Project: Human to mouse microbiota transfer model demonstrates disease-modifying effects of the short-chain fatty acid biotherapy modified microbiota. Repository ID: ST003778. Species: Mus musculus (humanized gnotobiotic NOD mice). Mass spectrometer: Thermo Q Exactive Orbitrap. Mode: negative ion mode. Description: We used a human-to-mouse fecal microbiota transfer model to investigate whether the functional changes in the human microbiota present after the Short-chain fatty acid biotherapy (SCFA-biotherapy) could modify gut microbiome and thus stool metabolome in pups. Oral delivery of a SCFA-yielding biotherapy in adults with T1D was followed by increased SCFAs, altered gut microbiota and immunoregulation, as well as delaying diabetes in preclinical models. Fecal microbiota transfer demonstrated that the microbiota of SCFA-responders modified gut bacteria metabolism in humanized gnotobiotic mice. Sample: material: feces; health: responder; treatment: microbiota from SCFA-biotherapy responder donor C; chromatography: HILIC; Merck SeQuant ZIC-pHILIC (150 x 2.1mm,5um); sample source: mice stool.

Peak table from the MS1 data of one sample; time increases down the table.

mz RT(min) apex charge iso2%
167.9970 16.27 1.1e6 - -
260.0230 16.29 5.0e5 - -
142.4975 16.32 3.3e5 - -
247.0303 16.35 4.1e5 - -
371.0824 16.36 7.8e5 1 -
230.0303 16.38 2.3e6 1 -
433.1812 16.38 6.0e5 1 -
291.1194 16.38 5.5e5 1 -
168.0300 16.39 9.0e5 1 -
352.0880 16.39 3.5e5 1 -
130.5246 16.39 3.4e5 - -
381.2137 16.41 7.8e5 1 -
437.1409 16.41 3.0e5 - -
323.0802 16.41 2.7e5 - -
315.1308 16.42 1.8e6 1 -
103.0035 16.42 1.7e6 - -
325.0923 16.42 4.1e5 1 -
263.0597 16.42 3.3e5 - -
300.0124 16.42 2.9e5 - -
260.1248 16.46 8.2e5 1 -
178.0719 16.46 7.4e5 - -
322.0774 16.46 7.1e5 - -
204.9130 16.46 3.8e5 - -
276.0721 16.49 2.2e6 1 -
122.0246 16.49 5.7e5 - -
327.0829 16.50 2.1e6 1 -
260.0342 16.50 1.5e6 1 6
221.9718 16.50 3.8e5 - -
261.1453 16.53 1.0e6 1 -
323.1457 16.53 3.4e5 - -
131.0348 16.56 3.9e5 - -
274.1402 16.56 3.3e5 - -
187.0245 16.58 8.0e5 1 -
295.1295 16.58 7.3e5 - -
290.0878 16.59 1.5e6 1 -
367.1980 16.59 1.1e6 1 -
274.1044 16.59 8.9e5 1 -
488.3081 16.59 4.6e5 - -
251.1398 16.59 3.5e5 - -
303.1313 16.59 3.1e5 - -
469.2033 16.59 2.8e5 - -
205.0173 16.59 2.7e5 - -
503.1609 16.63 7.1e5 - -
353.0716 16.64 1.1e6 - -
489.3022 16.64 5.6e5 - -
96.9696 16.64 5.2e5 - -
713.4728 16.66 6.3e5 - -
715.4713 16.66 3.0e5 - -
163.0246 16.67 2.6e5 - -
138.9413 16.69 9.7e5 - -
280.0128 16.70 2.7e6 1 -
260.0413 16.70 5.5e5 - -
317.9686 16.70 3.3e5 - -
139.5028 16.72 1.0e6 - -
217.0047 16.72 6.9e5 - -
219.9918 16.72 3.3e5 - -
714.4755 16.72 2.9e5 - -
375.1522 16.72 2.6e5 - -
331.1258 16.73 3.4e5 - -
336.8179 16.73 2.7e5 - -
238.8588 16.75 4.3e5 - -
220.8869 16.78 1.5e6 - -
198.9050 16.79 1.9e6 - -
236.8608 16.79 1.8e6 - -
193.0351 16.79 8.2e5 - -
200.9030 16.79 2.9e5 - -
182.9310 16.81 1.0e6 - -
273.0613 16.81 7.8e5 1 -
254.8615 16.81 3.9e5 - -
276.8533 16.81 2.8e5 - -
154.9152 16.83 1.0e6 - -
217.1190 16.84 1.5e6 1 -
118.9575 16.84 1.1e6 - -
260.9053 16.84 7.4e5 - -
298.8614 16.84 3.3e5 - -
544.1875 16.87 3.9e5 - -
235.0026 16.87 2.9e5 - -
216.9155 16.89 5.8e5 - -
194.9965 16.89 4.9e5 - -
283.0812 16.89 4.0e5 - -
245.1252 16.90 2.5e6 1 -
224.0561 16.90 1.1e6 - -
156.9390 16.90 4.4e5 - -
145.0140 16.90 3.1e5 - -
279.0171 16.92 8.5e5 - -
287.0521 16.92 7.7e5 - -
222.8848 16.92 2.6e5 - -
394.1834 16.93 5.2e5 - -
446.1886 16.93 3.6e5 1 -
162.9473 16.95 9.0e5 - -
200.9416 16.95 6.2e5 - -
327.1074 16.95 4.0e5 - -
95.9855 16.96 2.5e6 - -
345.0268 16.96 3.7e5 - -
289.1515 16.98 2.6e6 1 -
307.0713 16.98 2.5e6 1 -
217.0350 16.98 8.5e5 - -
360.1339 16.98 3.3e5 - -
275.0883 16.98 2.9e5 - -
343.0885 16.98 2.7e5 - -
253.0384 16.99 2.8e6 1 6
487.3049 16.99 1.6e6 - -
451.3281 16.99 9.8e5 1 -
677.4952 16.99 3.5e5 - -
247.1296 17.01 1.3e6 - -
172.9168 17.02 1.5e6 - -
317.1965 17.02 6.6e5 - -
317.0846 17.02 5.7e5 - -
433.1928 17.02 3.3e5 - -
241.0022 17.02 3.2e5 - -
90.9711 17.04 1.7e6 - -
351.0384 17.04 7.1e5 - -
455.0577 17.04 6.4e5 - -
141.9735 17.04 3.8e5 - -
357.1001 17.05 1.4e6 1 -
277.1400 17.05 9.4e5 - -
513.3283 17.05 6.6e5 - -
515.1241 17.05 3.9e5 - -
393.0577 17.07 1.8e6 1 17
455.1884 17.07 6.9e5 - -
317.2062 17.07 6.0e5 - -
477.0385 17.07 2.9e5 - -
695.2340 17.07 2.9e5 - -
711.2090 17.08 6.1e5 - -
263.1144 17.08 4.7e5 - -
387.0599 17.08 2.5e5 - -
673.2549 17.10 1.5e6 1 -
377.0854 17.10 1.2e6 - -
299.1359 17.10 8.5e5 - -
397.2087 17.10 6.3e5 - -
657.2797 17.10 4.6e5 1 -
493.0128 17.10 4.4e5 - -
290.0877 17.10 2.7e5 - -
450.2089 17.11 1.1e6 - -
131.0822 17.11 2.7e5 - -
343.1442 17.11 2.7e5 - -
419.1773 17.13 2.9e5 - -
439.0832 17.13 2.7e5 - -
389.1670 17.14 7.4e5 - -
390.1447 17.14 4.1e5 - -
675.2535 17.14 2.6e5 - -
317.0962 17.16 5.5e5 - -
665.2136 17.16 3.7e5 1 -
347.1204 17.16 3.6e5 - -
317.0739 17.18 5.9e5 - -
739.4961 17.18 3.2e5 - -
322.0774 17.19 9.2e5 1 -
291.1556 17.19 6.7e5 - -
438.1249 17.19 4.5e5 - -
191.0194 17.19 3.4e5 - -
333.1413 17.21 6.5e5 - -
305.0924 17.21 2.8e5 - -
267.0292 17.21 2.6e5 - -
336.0935 17.21 2.5e5 - -
400.1464 17.22 9.8e5 1 -
304.1151 17.22 3.4e5 - -
262.9724 17.27 2.8e5 - -
220.0935 17.27 2.5e5 - -
325.1069 17.28 1.2e6 - -
267.0159 17.28 3.0e5 - -
90.9711 17.30 1.6e6 - -
380.0765 17.30 7.4e5 1 -
239.0558 17.31 5.6e5 - -
451.1906 17.31 5.4e5 1 -
740.4934 17.31 4.1e5 - -
345.1083 17.33 3.5e5 - -
185.0089 17.36 1.0e6 1 -
289.0923 17.36 5.5e5 - -
461.1881 17.37 5.7e5 - -
226.0354 17.37 5.3e5 - -
276.0722 17.37 3.2e5 - -
351.0976 17.39 1.2e6 - -
179.0559 17.41 5.6e5 - -
398.1923 17.42 8.7e5 - -
275.1360 17.42 7.7e5 - -
198.0405 17.45 2.9e5 - -
190.0505 17.48 4.9e5 2 -
251.1398 17.50 5.1e5 1 -
178.0718 17.53 1.1e6 1 -
424.1945 17.53 6.6e5 1 -
278.0449 17.53 5.7e5 - -
514.3240 17.58 1.0e6 - -
307.0124 17.59 4.9e5 1 -
275.0885 17.61 3.6e5 1 -
261.1456 17.61 3.0e5 1 -
292.0495 17.61 2.7e5 - -
436.1934 17.65 4.0e5 1 -
456.1353 17.69 4.3e5 1 -
319.1620 17.70 2.4e6 1 3
203.1035 17.70 1.1e6 1 -
516.1181 17.70 2.9e5 - -
305.0334 17.72 1.6e6 1 4
333.1413 17.72 4.4e5 1 -
274.1044 17.73 2.8e5 - -
213.0072 17.79 6.3e5 - -
389.1672 17.79 3.9e5 - -
283.0933 17.79 3.2e5 1 -
295.0488 17.81 3.2e5 - -
241.0118 17.83 1.6e6 1 -
305.1465 17.86 5.8e5 1 -
377.1674 17.89 4.0e5 - -
476.1871 17.89 3.7e5 - -
455.2082 17.90 1.1e6 - -
369.0669 17.92 1.5e6 1 5
379.0925 17.92 6.1e5 - -
96.9696 17.93 6.3e5 - -
178.9653 17.97 4.4e5 - -
263.0406 17.97 2.7e5 - -
152.9861 18.00 6.0e5 - -
249.0045 18.00 3.0e5 - -
262.0565 18.01 7.0e5 1 -
380.0763 18.07 1.4e6 1 -
386.0838 18.07 3.4e5 1 -
480.2017 18.09 2.6e5 - -
189.0878 18.14 4.4e5 1 -
479.1985 18.17 1.2e6 - -
515.3270 18.17 3.1e5 - -
225.0072 18.18 2.9e6 1 1
243.0177 18.18 1.1e6 1 5
381.1078 18.23 1.7e6 1 6
359.1243 18.23 6.2e5 1 -
339.0870 18.23 2.9e5 1 -
96.9599 18.25 1.2e6 - -
168.9810 18.36 1.8e6 1 5
217.9761 18.36 3.8e5 1 -
241.0021 18.37 5.2e5 1 -
409.2197 18.39 2.6e5 1 -
90.9712 18.40 1.9e6 - -
357.1395 18.40 8.7e5 1 -
253.0020 18.42 4.1e5 1 -
154.0144 18.42 3.3e5 - -
297.0642 18.46 3.3e5 - -
191.0195 18.50 1.1e6 1 -
96.9695 18.50 5.6e5 - -
244.0459 18.50 4.7e5 - -
286.0235 18.61 6.9e5 1 -
268.0459 18.64 3.9e5 - -
279.0177 18.67 1.5e6 1 4
286.0563 18.67 3.6e5 - -
281.0321 18.68 3.8e5 1 -
337.0782 18.68 3.0e5 - -
223.0245 18.68 2.7e5 - -
182.9966 18.70 1.5e6 1 6
220.9758 18.70 1.4e6 1 5
208.9759 18.73 5.6e5 - -
118.9418 18.76 2.3e6 - -
152.9174 18.76 8.6e5 - -
216.9089 18.76 7.5e5 - -
158.9343 18.76 4.3e5 - -
234.9915 18.76 4.1e5 - -
136.9398 18.76 4.0e5 - -
224.0561 18.76 2.7e5 - -
174.9370 18.76 2.7e5 - -
194.9272 18.78 1.9e6 - -
175.0245 18.78 1.2e6 1 -
98.9557 18.78 6.4e5 - -
549.2954 18.78 2.8e5 1 -
285.0280 18.79 5.7e5 - -
355.0332 18.79 3.6e5 1 -
313.0682 18.79 3.3e5 1 -
265.0017 18.79 2.8e5 - -
286.0024 18.79 2.7e5 - -
315.0138 18.81 3.1e5 - -
264.0179 18.84 5.6e5 - -
320.0664 18.87 2.7e5 - -
96.9695 18.89 6.2e5 - -
255.0177 18.89 2.6e5 - -
307.0713 18.95 2.7e5 - -
238.9865 19.07 5.3e5 1 5
349.1612 19.09 8.5e5 - -
317.0509 19.10 4.3e5 - -
497.2093 19.10 3.9e5 1 -
241.0021 19.15 4.1e5 - -
344.0731 19.15 3.3e5 - -
381.1079 19.18 7.2e5 - -
487.3049 19.21 1.1e6 - -
210.9915 19.24 1.6e6 1 5
488.3081 19.26 3.0e5 - -
90.9712 19.28 2.1e6 - -
489.3022 19.28 4.0e5 - -
254.9813 19.29 9.2e5 - -
295.0488 19.31 6.3e5 1 -
534.1617 19.32 2.8e5 1 -
261.0071 19.34 1.1e6 - -
96.9696 19.40 5.5e5 - -
298.0234 19.40 3.2e5 1 -
254.0126 19.46 1.1e6 - -
525.1976 19.49 5.4e5 1 10
317.1462 19.49 3.8e5 - -
740.4931 19.57 3.3e5 1 -
168.9810 19.62 6.0e5 - -
231.9918 19.62 3.0e5 - -
302.0514 19.70 2.0e6 1 2
397.1029 19.70 3.6e5 1 -
96.9599 19.73 1.6e6 - -
514.3238 19.73 1.1e6 - -
96.9696 19.78 5.6e5 - -
298.0235 19.82 5.9e5 1 5
227.0195 19.87 6.2e5 1 -
320.9778 19.87 5.7e5 1 -
96.9599 19.89 1.5e6 - -
381.1079 19.89 3.7e5 1 5
234.9916 19.95 3.0e5 - -
337.0819 19.95 2.7e5 1 -
96.9696 19.97 5.5e5 - -
313.1555 20.00 4.4e5 1 -
288.0358 20.09 1.1e6 1 2
184.9760 20.16 6.2e5 1 -
96.9599 20.22 1.3e6 - -
250.9865 20.22 2.6e5 1 -
463.2556 20.25 2.8e5 1 -
261.0071 20.28 9.7e5 1 4
192.0426 20.33 2.6e5 - -
231.9918 20.36 3.3e5 - -
96.9695 20.41 5.7e5 - -
424.2294 20.44 1.6e6 1 5
96.9599 20.44 1.3e6 - -
362.2290 20.44 5.6e5 1 -
303.1558 20.44 2.5e5 1 -
307.1507 20.47 8.3e5 1 -
443.2252 20.48 3.9e5 1 -
334.0347 20.51 7.4e5 1 5
397.1026 20.53 1.5e6 1 6
96.9599 20.55 1.2e6 - -
338.1717 20.59 4.6e5 1 -
381.2125 20.61 2.6e5 1 -
236.9708 20.69 4.1e5 1 -
197.0088 20.73 1.1e6 1 -
300.1557 20.73 2.7e5 1 -
96.9599 20.75 1.2e6 - -
399.2360 20.78 1.2e6 1 4
409.2197 20.80 5.2e5 1 -
245.0122 20.83 9.9e5 1 5
411.2359 20.83 4.0e5 1 -
344.1820 20.87 7.0e5 - -
399.2264 20.89 5.1e5 - -
329.1501 20.91 2.7e5 1 -
96.9599 20.92 1.2e6 - -
351.2032 20.92 7.3e5 1 -
203.1398 20.94 3.9e5 1 -
429.2462 20.97 5.8e5 - -
381.2127 20.98 4.4e5 1 -
96.9599 21.00 1.2e6 - -
356.1822 21.03 2.6e5 1 -
326.1716 21.05 7.1e5 1 -
467.2234 21.05 4.1e5 1 -
427.2301 21.06 7.7e5 1 -
386.1925 21.06 4.7e5 1 -
713.4727 21.06 3.1e5 1 47
327.2032 21.08 2.0e6 1 3
398.1925 21.08 5.4e5 1 -
515.3269 21.08 3.2e5 - -
307.1507 21.14 3.0e5 - -
416.2032 21.16 6.2e5 1 5
96.9599 21.23 1.2e6 - -
161.0929 21.30 3.9e5 1 -
342.1663 21.33 1.2e6 1 -
432.1978 21.34 2.1e6 1 4
237.1241 21.39 3.8e5 1 -
435.2087 21.39 2.7e5 - -
131.0823 21.45 3.2e5 - -
287.1358 21.50 4.4e5 1 8
227.1146 21.50 4.3e5 1 -
339.1292 21.55 3.6e5 1 7
220.9759 21.69 2.7e5 1 -
116.9284 21.77 1.2e6 - -
194.9055 21.77 4.5e5 - -
134.8945 21.77 3.1e5 - -
286.9534 21.98 2.7e5 1 -
96.9695 22.07 5.9e5 - -
514.3238 22.17 6.7e5 1 6
489.3021 22.17 2.7e5 1 -
451.3280 22.18 3.8e5 1 6
203.0885 22.18 3.5e5 1 -
487.3048 22.20 6.6e5 - -
96.9695 22.21 6.9e5 - -
219.0659 22.21 5.4e5 - -
185.0903 22.21 2.9e5 1 -
172.9576 22.32 4.7e5 - -
96.9599 22.42 6.5e5 - -
164.9861 22.66 3.0e5 2 -
330.9795 22.69 4.9e5 1 9
270.9585 22.74 5.8e5 1 10
261.0071 22.74 3.6e5 1 5
94.9804 22.93 2.5e6 - -
96.9695 22.98 5.7e5 - -
174.1075 23.43 3.6e5 1 -
131.0824 23.45 5.2e5 - -
195.0860 23.45 3.0e5 1 -
183.1123 23.52 4.4e5 - -
94.9804 24.52 2.4e6 - -
94.9804 25.97 2.0e6 - -
148.9616 25.97 5.4e5 - -
164.9391 26.28 3.3e5 - -
256.8901 26.44 3.1e5 - -
134.9610 26.45 5.2e5 - -
190.9184 26.53 3.1e5 - -
222.9146 26.92 5.1e5 - -
156.9429 26.95 1.5e6 - -
146.9657 27.06 9.6e5 - -
